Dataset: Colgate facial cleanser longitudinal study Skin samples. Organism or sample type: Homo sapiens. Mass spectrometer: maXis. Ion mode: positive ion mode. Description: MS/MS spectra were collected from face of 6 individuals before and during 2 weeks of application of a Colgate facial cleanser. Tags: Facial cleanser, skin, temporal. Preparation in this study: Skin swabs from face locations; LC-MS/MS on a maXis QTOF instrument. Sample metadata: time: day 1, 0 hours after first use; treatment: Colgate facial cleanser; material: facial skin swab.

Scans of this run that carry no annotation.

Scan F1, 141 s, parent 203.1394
[87.0565,77]; [95.0861,38]; [97.1028,86]; [110.1000,51]; [114.1250,40]; [141.0918,51]; [142.1197,127]; [167.1152,67]; [169.0921,76]; [185.1190,49];
[187.0960,119]; [203.1419,1000]

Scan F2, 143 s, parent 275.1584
[127.0772,332]; [130.0734,306]; [159.1207,236]; [168.0754,297]; [171.1019,349]; [184.0781,467]; [202.0870,1000]; [207.1232,271]; [223.1319,288]; [231.0614,236];
[237.1459,332]; [244.1508,223]; [255.1637,288]; [257.1536,227]

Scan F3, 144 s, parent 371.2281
[133.0897,177]; [168.1081,125]; [177.1100,325]; [183.1053,148]; [194.1223,175]; [251.1550,158]; [267.0533,133]; [268.0921,139]; [285.1374,118]; [309.1728,125];
[346.2275,120]; [365.2072,135]; [369.2082,125]; [371.2311,1000]

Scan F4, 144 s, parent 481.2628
[115.0385,66]; [129.1034,68]; [137.0590,88]; [165.0680,74]; [177.0128,62]; [255.0289,60]; [259.0629,111]; [281.1348,81]; [285.1136,68]; [317.1205,65];
[329.1897,61]; [384.2073,68]; [402.0147,62]; [481.2633,1000]

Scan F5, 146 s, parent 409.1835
[106.0541,135]; [109.0338,131]; [137.0636,170]; [137.0830,164]; [168.0575,186]; [227.1767,201]; [268.0847,127]; [278.1637,162]; [349.1853,275]; [391.1776,138];
[393.2015,172]; [407.1900,799]; [407.2269,186]; [409.1851,1000]

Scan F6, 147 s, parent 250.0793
[107.0491,1000]; [115.0400,511]; [131.0839,322]; [132.1030,328]; [157.0647,349]; [157.0813,365]; [171.0821,586]; [187.0814,430]; [205.0445,339]; [216.0808,365];
[219.0202,462]; [219.1014,425]; [233.1230,365]; [237.0262,328]

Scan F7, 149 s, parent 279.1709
[86.0999,855]; [121.0927,554]; [149.0932,473]; [165.0489,518]; [166.0895,1000]; [178.0912,582]; [178.9847,627]; [187.1414,400]; [192.0596,554]; [203.0749,618];
[224.0945,482]; [239.0995,664]; [243.1340,482]; [243.1586,582]

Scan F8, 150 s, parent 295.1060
[95.0873,193]; [97.0286,365]; [115.0410,390]; [133.0520,1000]; [145.0572,264]; [161.0545,264]; [162.0501,218]; [237.2201,267]; [241.0702,362]; [251.1336,212];
[261.1508,190]; [275.1318,390]; [277.1007,181]; [293.1356,552]

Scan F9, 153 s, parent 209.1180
[105.0398,160]; [107.0476,430]; [109.0643,179]; [109.0992,430]; [127.0771,433]; [135.1106,266]; [149.0606,1000]; [151.1083,152]; [153.0923,194]; [166.1245,125];
[173.0975,217]; [191.1016,696]; [206.1891,110]; [209.1209,639]

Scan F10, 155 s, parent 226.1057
[91.0523,139]; [93.0683,53]; [94.0758,69]; [97.1063,84]; [127.1096,57]; [153.0906,68]; [165.1290,68]; [167.0714,86]; [167.1380,55]; [191.1484,56];
[207.1075,116]; [208.1468,52]; [209.1575,83]; [226.1064,1000]

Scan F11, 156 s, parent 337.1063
[139.0534,70]; [150.0712,61]; [163.1407,58]; [174.0853,68]; [185.0853,55]; [223.1242,62]; [248.1640,49]; [265.1625,95]; [305.1240,58]; [321.1425,50];
[335.1494,84]; [335.2006,62]; [335.2199,67]; [337.1076,1000]

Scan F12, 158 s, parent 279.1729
[86.0989,255]; [120.0760,1000]; [121.0831,93]; [123.1141,78]; [166.0838,256]; [175.0319,84]; [204.9944,82]; [232.1132,72]; [233.1331,122]; [234.7637,77];
[238.0769,73]; [248.0877,76]; [261.1165,89]; [261.1628,76]

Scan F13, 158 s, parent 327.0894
[123.0824,34]; [147.0438,37]; [163.0407,60]; [165.0551,62]; [167.1070,36]; [175.0401,741]; [176.0414,54]; [189.0569,63]; [205.0515,97]; [207.0921,51];
[285.2726,46]; [309.0744,37]; [325.1660,148]; [327.0856,1000]

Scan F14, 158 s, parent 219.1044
[115.0526,62]; [158.0798,63]; [159.0796,61]; [160.0556,94]; [170.0724,94]; [174.0693,107]; [175.0715,54]; [177.0545,57]; [177.0877,50]; [186.0619,48];
[189.0886,271]; [201.1097,116]; [202.0953,45]; [219.1031,1000]

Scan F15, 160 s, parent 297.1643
[85.1011,385]; [143.0936,452]; [163.1153,356]; [193.0891,596]; [194.0780,346]; [211.0827,495]; [237.0868,423]; [239.1144,341]; [277.1160,687]; [278.1252,399];
[279.1375,1000]; [280.1427,514]; [295.1314,380]; [295.1492,346]

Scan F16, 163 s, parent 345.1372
[164.0757,114]; [181.0487,1000]; [182.0543,188]; [211.0766,735]; [213.1597,215]; [215.1421,160]; [225.0912,500]; [245.0990,147]; [255.1066,115]; [263.1033,132];
[267.1021,136]; [291.0990,158]; [309.1070,262]; [343.2062,114]

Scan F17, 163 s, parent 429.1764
[133.0496,91]; [173.0945,123]; [175.0713,104]; [179.0528,107]; [181.0857,106]; [189.0946,83]; [201.0909,157]; [233.1170,236]; [237.1220,74]; [238.1066,83];
[247.0778,86]; [251.1272,1000]; [296.1938,74]; [427.1931,116]

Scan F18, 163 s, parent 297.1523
[99.0455,176]; [121.0399,180]; [181.0483,229]; [211.0757,951]; [225.0972,243]; [236.1709,165]; [241.0814,220]; [277.1190,890]; [278.1207,257]; [279.1365,1000];
[280.1409,243]; [295.1261,580]; [295.1606,253]; [297.1537,727]

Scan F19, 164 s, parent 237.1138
[110.0657,119]; [120.0814,290]; [121.0559,129]; [157.0599,96]; [163.0842,69]; [166.0881,129]; [169.0688,95]; [175.0847,83]; [189.0882,359]; [190.0904,91];
[192.1039,537]; [219.0977,1000]; [219.1281,284]; [237.1124,248]

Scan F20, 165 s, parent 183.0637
[114.9609,96]; [131.9823,82]; [154.0639,86]; [159.9708,324]; [165.0983,130]; [177.9819,94]; [183.0613,1000]

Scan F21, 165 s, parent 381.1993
[101.0623,74]; [125.1028,61]; [179.0680,61]; [201.0130,72]; [268.1989,67]; [317.1483,66]; [319.1555,166]; [345.1409,96]; [361.1714,63]; [363.1599,132];
[363.1917,223]; [379.1818,112]; [379.2209,62]; [381.1995,1000]

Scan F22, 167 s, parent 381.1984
[167.0680,327]; [207.0651,392]; [222.1755,230]; [249.1086,234]; [317.1471,227]; [319.1743,198]; [333.1247,237]; [345.1480,495]; [346.1711,250]; [363.1542,1000];
[364.1784,191]; [364.2170,189]; [379.1747,277]; [379.2231,234]

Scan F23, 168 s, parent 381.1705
[131.0442,139]; [136.0830,158]; [181.0475,435]; [182.0670,132]; [202.1213,152]; [228.0745,134]; [264.1357,127]; [265.1337,119]; [337.1916,138]; [354.1487,121];
[363.1434,334]; [365.1980,165]; [379.1862,358]; [381.1692,1000]

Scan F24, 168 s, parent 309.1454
[120.0760,102]; [121.0374,151]; [155.1039,95]; [175.1003,93]; [181.0558,302]; [187.0999,105]; [189.0865,99]; [224.1369,119]; [225.0396,111]; [235.1230,108];
[274.1887,92]; [290.1363,119]; [307.1512,449]; [309.1487,1000]

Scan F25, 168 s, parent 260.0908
[154.1207,115]; [155.1055,109]; [179.0828,118]; [196.1267,113]; [200.0513,154]; [207.0991,148]; [207.1336,106]; [214.1367,107]; [218.1724,82]; [225.1432,129];
[242.1394,111]; [243.1293,102]; [253.0180,104]; [260.0922,1000]

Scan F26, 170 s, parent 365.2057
[99.0442,93]; [167.0716,477]; [187.0815,101]; [207.1416,100]; [230.1149,131]; [236.1429,102]; [307.1533,91]; [307.1934,139]; [330.1924,103]; [333.1351,92];
[345.1401,173]; [346.1508,130]; [347.2105,132]; [365.2047,1000]

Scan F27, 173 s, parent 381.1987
[167.0683,113]; [181.0466,171]; [207.0694,122]; [241.0971,76]; [249.1154,109]; [309.1693,86]; [346.1525,96]; [362.2015,77]; [363.1529,297]; [363.1928,254];
[365.2050,114]; [379.1797,244]; [379.2030,182]; [381.1961,1000]

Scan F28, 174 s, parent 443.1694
[121.0457,73]; [161.1014,68]; [163.0385,63]; [191.0639,58]; [201.0894,60]; [211.0988,62]; [211.1379,61]; [275.1283,60]; [293.1440,203]; [303.0870,81];
[331.2330,62]; [427.1795,98]; [441.2427,84]; [443.1725,1000]

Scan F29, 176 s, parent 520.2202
[181.0466,265]; [219.1005,378]; [267.1629,301]; [268.1564,220]; [281.1317,218]; [293.1309,271]; [294.1445,194]; [299.9438,230]; [335.0835,218]; [445.1855,1000];
[447.1900,208]; [503.3114,178]; [517.2126,325]; [517.2441,200]

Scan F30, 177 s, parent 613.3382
[167.0700,74]; [175.0798,56]; [202.0757,67]; [207.0900,66]; [267.1427,137]; [309.1490,78]; [337.1012,58]; [338.1202,62]; [367.1730,126]; [367.2203,55];
[369.2283,101]; [370.2161,58]; [371.1952,58]; [613.3325,1000]

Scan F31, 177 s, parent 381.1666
[178.1122,72]; [207.1422,89]; [212.9729,60]; [220.1636,101]; [243.1404,101]; [267.1001,63]; [327.1264,81]; [345.1428,436]; [346.1431,215]; [363.1520,543];
[364.1603,180]; [364.2111,80]; [379.1799,305]; [381.1710,1000]

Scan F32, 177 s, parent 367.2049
[109.0669,54]; [151.0793,55]; [183.1037,49]; [191.1026,81]; [235.0969,57]; [241.1625,57]; [267.0829,63]; [275.1295,66]; [285.1393,61]; [324.1776,66];
[331.1702,65]; [365.1444,106]; [365.1921,206]; [367.2097,1000]

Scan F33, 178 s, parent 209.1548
[93.0735,723]; [99.0465,791]; [105.0632,403]; [106.0750,372]; [123.0830,848]; [133.1030,330]; [137.0979,440]; [173.1281,293]; [174.1353,419]; [178.0551,450];
[182.0950,330]; [191.0781,335]; [191.1463,1000]; [207.0817,340]

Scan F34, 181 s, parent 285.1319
[98.0691,610]; [137.0992,560]; [153.0659,509]; [170.0013,432]; [173.1125,441]; [194.1048,644]; [207.1848,534]; [230.8772,424]; [233.1467,424]; [249.0578,560];
[249.1839,585]; [267.1164,1000]; [269.1281,458]; [283.1517,627]

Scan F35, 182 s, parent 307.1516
[130.1241,49]; [163.1110,73]; [181.1172,50]; [211.0765,46]; [226.0765,54]; [231.1404,46]; [233.1598,44]; [245.1012,43]; [264.1646,58]; [289.1338,76];
[291.1012,65]; [305.1338,69]; [305.2122,70]; [307.1496,1000]

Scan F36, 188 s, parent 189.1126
[99.0818,161]; [101.0938,122]; [125.0940,106]; [131.0869,102]; [171.1136,90]; [189.1153,1000]

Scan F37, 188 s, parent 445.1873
[89.0526,747]; [139.0577,707]; [161.1290,647]; [179.0691,727]; [196.1321,627]; [205.1071,819]; [212.1773,929]; [231.1640,1000]; [257.0779,737]; [273.1265,647];
[293.1433,919]; [300.1502,768]; [409.2389,707]; [443.1517,778]

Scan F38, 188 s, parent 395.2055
[114.0943,427]; [143.0879,529]; [149.0657,446]; [151.0745,822]; [161.0937,554]; [173.1073,522]; [177.1084,1000]; [187.0827,408]; [195.0866,439]; [197.0906,484];
[299.0919,408]; [375.1468,433]; [393.1848,624]; [393.2072,669]

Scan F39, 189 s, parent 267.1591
[101.0223,64]; [107.0861,54]; [123.0834,62]; [139.0792,88]; [163.1146,50]; [191.1134,57]; [209.1173,233]; [231.1204,67]; [249.1057,151]; [249.1512,182];
[250.1625,53]; [251.1234,92]; [265.1303,54]; [267.1555,1000]

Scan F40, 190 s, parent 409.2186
[161.0593,93]; [167.0776,102]; [180.0787,86]; [185.0916,96]; [187.1576,93]; [207.1356,104]; [311.1483,98]; [331.1381,87]; [349.1621,91]; [363.1542,107];
[389.1882,132]; [407.1720,189]; [407.2057,354]; [409.2220,1000]

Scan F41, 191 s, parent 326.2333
[85.0267,571]; [95.0883,691]; [99.0444,564]; [109.0678,619]; [184.0694,595]; [205.0478,706]; [263.1012,865]; [285.2849,564]; [291.1119,659]; [308.2387,778];
[309.1152,738]; [309.1675,627]; [309.2044,1000]; [311.1219,564]

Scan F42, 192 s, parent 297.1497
[124.0589,141]; [183.0839,136]; [185.0970,120]; [200.1199,115]; [223.0801,421]; [223.1256,155]; [233.0945,161]; [237.0937,344]; [239.2372,134]; [253.1451,131];
[261.1402,154]; [279.1385,1000]; [280.1364,130]; [295.1662,139]

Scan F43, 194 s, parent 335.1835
[107.0861,68]; [167.0682,73]; [189.1128,64]; [191.0927,97]; [213.1134,68]; [245.1179,60]; [275.1656,60]; [291.1530,66]; [301.1871,63]; [317.1640,86];
[318.1871,59]; [328.2058,78]; [333.1919,125]; [335.1858,1000]

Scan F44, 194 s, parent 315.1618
[107.0477,295]; [149.0620,1000]; [151.0429,172]; [191.0868,156]; [199.0788,148]; [201.1695,176]; [211.0928,149]; [252.2023,219]; [259.2021,143]; [295.1267,164];
[296.1364,207]; [297.1324,146]; [298.1366,166]; [298.2044,154]

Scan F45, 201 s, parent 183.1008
[138.0939,150]; [141.9624,153]; [159.9732,98]; [161.0989,317]; [170.0643,255]; [172.0796,107]; [177.9780,230]; [183.1030,1000]

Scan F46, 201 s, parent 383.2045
[102.0556,168]; [184.0747,413]; [223.1362,151]; [224.0849,196]; [253.1457,149]; [265.1552,208]; [266.1076,175]; [267.0969,166]; [309.1342,189]; [309.1606,175];
[340.0958,177]; [381.1331,175]; [381.1949,1000]; [381.2189,681]

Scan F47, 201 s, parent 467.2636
[173.0830,84]; [227.0825,81]; [239.1099,89]; [266.1485,107]; [285.0952,93]; [309.1689,156]; [351.1862,102]; [351.2238,146]; [429.2510,89]; [449.2487,112];
[451.2410,85]; [465.2007,99]; [465.2512,291]; [467.2609,1000]

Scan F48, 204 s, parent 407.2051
[162.0954,95]; [191.0711,103]; [215.0852,88]; [221.1249,96]; [231.0995,91]; [233.1152,112]; [244.1462,109]; [272.1796,112]; [309.1678,132]; [391.2028,142];
[404.1109,91]; [405.1875,209]; [405.2341,209]; [407.2031,1000]

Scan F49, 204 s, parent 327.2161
[101.0591,487]; [121.1054,294]; [125.0946,1000]; [127.0833,357]; [143.1064,449]; [181.0639,395]; [207.1407,428]; [228.1678,298]; [231.1724,349]; [265.1481,319];
[291.1991,559]; [292.1256,311]; [309.1915,433]; [325.1602,748]

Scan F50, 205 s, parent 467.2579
[106.0502,104]; [111.0775,97]; [112.0965,120]; [137.0600,103]; [175.1129,99]; [205.1143,142]; [231.1154,133]; [255.1337,102]; [267.1516,104]; [274.1471,97];
[326.1500,110]; [407.2204,114]; [465.2641,302]; [467.2592,1000]

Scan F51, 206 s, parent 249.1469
[95.0466,106]; [101.0652,73]; [155.0703,91]; [160.0323,47]; [171.0994,68]; [187.0769,66]; [189.1164,70]; [203.1280,88]; [215.0638,45]; [231.1399,106];
[232.1761,146]; [233.0869,114]; [246.1252,66]; [249.1457,1000]

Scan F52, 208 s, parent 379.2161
[151.0327,587]; [162.0615,639]; [181.0530,490]; [183.0975,426]; [195.0967,419]; [265.1325,509]; [279.1617,464]; [305.1633,452]; [327.1256,464]; [343.2179,787];
[359.1499,593]; [377.1528,522]; [377.2061,1000]; [377.2408,484]

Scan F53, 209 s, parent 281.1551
[107.0485,1000]; [133.0656,422]; [139.0355,337]; [147.0839,482]; [153.0937,241]; [166.0695,263]; [187.1170,337]; [188.1136,256]; [194.0903,204]; [199.0653,308];
[239.1099,267]; [259.1783,319]; [279.1049,248]; [279.1517,285]

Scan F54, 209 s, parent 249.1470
[143.1079,86]; [176.0818,57]; [185.1277,61]; [205.1324,64]; [207.0874,84]; [231.1234,23]; [231.1803,32]; [249.1450,1000]

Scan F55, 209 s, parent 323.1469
[110.1073,779]; [139.0354,654]; [165.0964,673]; [167.1004,558]; [191.1125,625]; [205.0923,654]; [262.1845,711]; [265.0825,683]; [287.1609,548]; [303.1494,615];
[313.2052,711]; [321.1642,875]; [321.2169,548]; [323.1456,1000]

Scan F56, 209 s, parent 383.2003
[99.0447,680]; [121.1013,608]; [155.0645,480]; [167.0790,536]; [175.1523,680]; [179.1042,536]; [181.0851,672]; [259.0866,544]; [267.1196,656]; [313.1689,544];
[331.2104,824]; [365.1956,960]; [381.1805,1000]; [381.2202,528]

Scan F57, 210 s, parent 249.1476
[175.0964,92]; [188.1490,113]; [207.1268,69]; [221.0734,41]; [231.1109,101]; [232.1421,55]; [233.1582,112]; [249.1483,1000]

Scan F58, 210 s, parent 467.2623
[133.1078,99]; [139.0542,134]; [151.0739,83]; [177.0713,99]; [182.0985,134]; [191.1175,93]; [210.1532,89]; [251.1292,107]; [252.1311,85]; [309.2062,108];
[449.2142,99]; [451.2406,155]; [465.2520,875]; [467.2610,1000]

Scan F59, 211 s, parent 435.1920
[139.0772,396]; [167.0741,396]; [175.1525,425]; [182.0513,430]; [203.0714,541]; [233.0802,419]; [235.0962,727]; [237.1143,390]; [238.0743,378]; [240.1156,372];
[251.0922,396]; [389.2070,558]; [417.1718,1000]; [433.2326,762]

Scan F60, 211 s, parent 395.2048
[107.0882,411]; [127.0821,387]; [135.0814,356]; [154.0881,356]; [205.0981,442]; [225.1044,368]; [231.1878,380]; [301.1488,356]; [309.1749,380]; [377.2870,607];
[393.1393,497]; [393.1860,466]; [393.2275,920]; [395.2037,1000]
